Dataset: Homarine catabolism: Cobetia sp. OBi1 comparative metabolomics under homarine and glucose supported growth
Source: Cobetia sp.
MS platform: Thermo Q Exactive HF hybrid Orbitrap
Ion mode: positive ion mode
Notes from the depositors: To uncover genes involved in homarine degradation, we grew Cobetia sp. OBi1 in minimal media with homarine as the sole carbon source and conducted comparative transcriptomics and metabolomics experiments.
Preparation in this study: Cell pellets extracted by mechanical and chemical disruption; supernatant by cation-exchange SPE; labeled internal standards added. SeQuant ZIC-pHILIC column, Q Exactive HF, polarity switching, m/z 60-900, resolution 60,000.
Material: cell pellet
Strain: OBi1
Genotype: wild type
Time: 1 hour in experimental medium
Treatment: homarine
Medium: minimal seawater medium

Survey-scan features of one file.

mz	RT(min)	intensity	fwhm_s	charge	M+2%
304.175	4.57	9.4e3	5	-	-
182.109	4.57	8.2e3	16	-	-
408.369	4.57	7.6e3	17	-	-
260.062	4.57	7.6e3	15	-	-
422.494	4.57	7.5e3	16	-	-
209.165	4.57	7.4e3	14	-	-
304.987	4.57	7.1e3	6	-	-
93.045	4.59	2.3e4	26	-	-
266.967	4.59	1.5e4	21	-	-
382.150	4.59	1.3e4	36	-	-
120.091	4.59	1.3e4	24	-	-
164.050	4.59	1.3e4	26	-	-
211.108	4.59	1.1e4	29	-	-
310.044	4.59	1.1e4	13	-	-
224.100	4.59	9.5e3	6	-	-
380.337	4.59	9.4e3	7	-	-
164.136	4.59	8.6e3	57	-	-
215.088	4.59	8.1e3	13	-	-
119.084	4.59	8.0e3	26	-	-
60.058	4.60	2.7e4	22	-	-
523.070	4.60	2.6e4	25	-	-
102.067	4.60	2.4e4	41	-	-
202.107	4.60	1.5e4	36	-	-
67.030	4.60	9.3e3	7	-	-
136.087	4.60	7.8e3	6	-	-
188.128	4.60	6.9e3	21	-	-
113.071	4.62	7.1e4	41	-	-
140.050	4.62	3.7e4	25	-	-
144.066	4.62	1.9e4	57	-	-
158.081	4.62	1.0e4	25	-	-
421.335	4.62	9.4e3	29	-	-
133.084	4.62	7.9e3	27	-	-
272.142	4.62	7.7e3	4	-	-
295.071	4.64	1.4e4	20	-	-
68.050	4.64	1.4e4	49	-	-
182.190	4.64	8.6e3	56	-	-
181.102	4.65	5.8e4	34	-	-
290.085	4.65	2.9e4	19	-	-
313.143	4.65	2.0e4	82	-	-
318.300	4.65	1.4e4	51	-	-
126.128	4.65	1.3e4	36	-	-
164.107	4.65	1.1e4	31	-	-
113.060	4.65	9.7e3	52	-	-
239.149	4.65	9.6e3	9	-	-
452.394	4.65	9.4e3	9	-	-
90.055	4.65	8.5e3	31	-	-
218.154	4.65	8.2e3	34	-	-
158.096	4.65	7.5e3	8	-	-
518.085	4.67	5.8e4	24	1	-
170.060	4.67	3.2e4	23	-	-
160.062	4.67	3.2e4	29	-	-
108.069	4.67	1.3e4	56	-	-
191.111	4.67	1.0e4	16	-	-
394.353	4.67	1.0e4	20	-	-
178.072	4.67	7.9e3	12	-	-
139.095	4.67	7.8e3	116	-	-
152.107	4.67	7.3e3	6	-	-
120.065	4.67	7.2e3	17	-	-
265.104	4.68	1.4e4	24	-	-
316.321	4.68	8.7e3	26	-	-
226.180	4.68	8.5e3	31	-	-
785.180	4.68	8.4e3	9	-	-
350.327	4.68	7.6e3	12	-	-
119.035	4.70	5.9e4	28	-	-
147.055	4.70	4.8e4	29	-	-
568.128	4.70	4.4e4	23	-	-
576.137	4.70	2.2e4	23	-	-
564.145	4.70	2.0e4	12	-	-
203.103	4.70	1.8e4	46	-	-
233.112	4.70	1.2e4	55	-	-
346.223	4.70	1.2e4	9	-	-
234.185	4.70	1.1e4	86	-	-
244.191	4.70	1.1e4	43	-	-
663.453	4.70	1.1e4	26	-	-
405.135	4.70	9.8e3	28	-	-
184.097	4.70	7.2e3	7	-	-
101.116	4.70	7.1e3	14	-	-
424.363	4.70	7.0e3	14	-	-
135.097	4.72	6.7e4	37	-	-
123.024	4.72	2.1e4	25	-	-
136.102	4.72	1.3e4	18	-	-
99.100	4.72	1.2e4	42	-	-
195.959	4.72	1.1e4	17	-	-
85.068	4.72	1.1e4	36	-	-
346.082	4.72	7.0e3	11	-	-
65.027	4.72	7.0e3	20	-	-
106.053	4.74	5.0e4	303	-	-
172.884	4.74	4.2e4	22	-	-
60.058	4.74	3.2e4	6	-	-
109.051	4.74	1.6e4	27	-	-
472.037	4.74	1.1e4	10	-	-
247.129	4.74	1.1e4	45	-	-
526.431	4.74	1.0e4	22	-	-
186.222	4.74	9.5e3	9	-	-
721.507	4.74	9.1e3	11	-	-
251.985	4.74	8.6e3	53	-	-
85.040	4.74	8.4e3	16	-	-
288.180	4.74	7.3e3	6	-	-
213.910	4.75	3.0e4	14	-	-
484.177	4.75	2.7e4	23	-	-
227.038	4.75	1.4e4	33	-	-
177.088	4.75	1.3e4	22	-	-
135.047	4.75	1.1e4	43	-	-
151.092	4.75	9.6e3	29	-	-
290.196	4.75	9.3e3	22	-	-
63.064	4.75	8.8e3	22	-	-
180.096	4.75	8.7e3	27	-	-
307.985	4.75	8.6e3	18	-	-
225.207	4.77	6.4e4	82	-	-
162.076	4.77	4.7e4	37	-	-
479.192	4.77	4.7e4	29	1	-
112.095	4.77	4.1e4	26	-	-
134.090	4.77	1.8e4	38	-	-
188.857	4.77	1.4e4	13	-	-
540.067	4.77	1.3e4	20	-	-
139.087	4.77	1.3e4	16	-	-
372.078	4.77	1.3e4	31	-	-
202.144	4.77	1.1e4	9	-	-
318.191	4.77	9.6e3	46	-	-
448.364	4.77	8.8e3	14	-	-
408.369	4.77	7.2e3	5	-	-
354.940	4.78	1.2e4	18	-	-
251.223	4.78	1.2e4	24	-	-
84.045	4.78	1.1e4	139	-	-
384.403	4.78	1.0e4	38	-	-
254.937	4.78	9.6e3	21	-	-
117.111	4.78	9.5e3	27	-	-
94.040	4.78	9.0e3	29	-	-
183.169	4.78	9.0e3	7	-	-
569.131	4.78	7.6e3	12	-	-
259.148	4.80	4.9e4	43	-	-
226.160	4.80	1.7e4	30	-	-
207.018	4.80	1.3e4	27	-	-
383.971	4.80	1.1e4	10	-	-
272.258	4.80	1.1e4	149	-	-
450.056	4.80	1.0e4	10	-	-
239.149	4.80	7.2e3	9	-	-
226.211	4.82	1.1e4	35	-	-
151.087	4.82	9.6e3	154	-	-
86.084	4.82	8.2e3	24	-	-
386.042	4.83	2.7e4	23	-	-
342.107	4.83	1.9e4	26	-	-
340.268	4.83	1.6e4	34	-	-
428.276	4.83	1.2e4	37	-	-
360.181	4.83	1.2e4	49	-	-
199.144	4.83	9.9e3	23	-	-
157.097	4.83	8.2e3	7	-	-
82.865	4.83	7.6e3	8	-	-
282.030	4.83	7.2e3	12	-	-
242.100	4.85	2.4e4	29	-	-
431.100	4.87	2.5e4	28	-	-
107.967	4.87	1.3e4	18	-	-
136.103	4.87	1.1e4	13	-	-
234.918	4.87	1.0e4	20	-	-
178.986	4.87	9.2e3	9	-	-
169.097	4.87	9.2e3	10	-	-
200.237	4.87	7.2e3	31	-	-
350.326	4.87	7.0e3	15	-	-
145.979	4.88	1.2e4	22	-	-
149.060	4.88	8.5e3	16	-	-
133.134	4.90	2.6e4	30	-	-
123.081	4.92	2.0e4	14	-	-
164.136	4.92	9.6e3	23	-	-
185.184	4.92	7.7e3	18	-	-
322.847	4.92	7.1e3	7	-	-
245.096	4.93	1.1e4	47	-	-
123.100	4.93	9.4e3	132	-	-
219.899	4.93	8.0e3	13	-	-
239.944	4.93	6.9e3	14	-	-
103.956	4.95	2.3e4	26	-	-
165.113	4.95	8.4e3	9	-	-
100.040	4.96	1.2e4	26	-	-
180.102	4.96	8.7e3	33	-	-
107.050	4.96	7.9e3	15	-	-
278.212	4.96	7.4e3	6	-	-
153.091	4.96	7.4e3	8	-	-
103.055	4.98	2.8e4	23	-	-
258.117	4.98	1.5e4	23	-	-
113.060	4.98	9.2e3	12	-	-
474.894	4.98	8.2e3	11	-	-
139.098	5.00	4.7e4	16	-	-
335.978	5.00	2.0e4	24	-	-
318.028	5.00	1.3e4	11	-	-
339.088	5.00	8.2e3	9	-	-
112.062	5.01	6.1e4	13	-	-
167.090	5.01	4.9e4	25	-	-
120.056	5.01	2.0e4	9	-	-
236.073	5.01	1.4e4	24	-	-
388.212	5.01	1.2e4	105	-	-
310.044	5.01	1.0e4	24	-	-
310.925	5.01	7.4e3	16	-	-
368.097	5.03	1.5e4	28	-	-
339.921	5.03	1.4e4	17	-	-
193.002	5.03	1.2e4	24	-	-
400.888	5.03	1.1e4	13	-	-
359.966	5.03	1.1e4	18	-	-
144.102	5.03	8.8e3	24	-	-
153.102	5.03	7.9e3	25	-	-
88.051	5.05	2.2e4	76	-	-
90.111	5.05	1.0e4	17	-	-
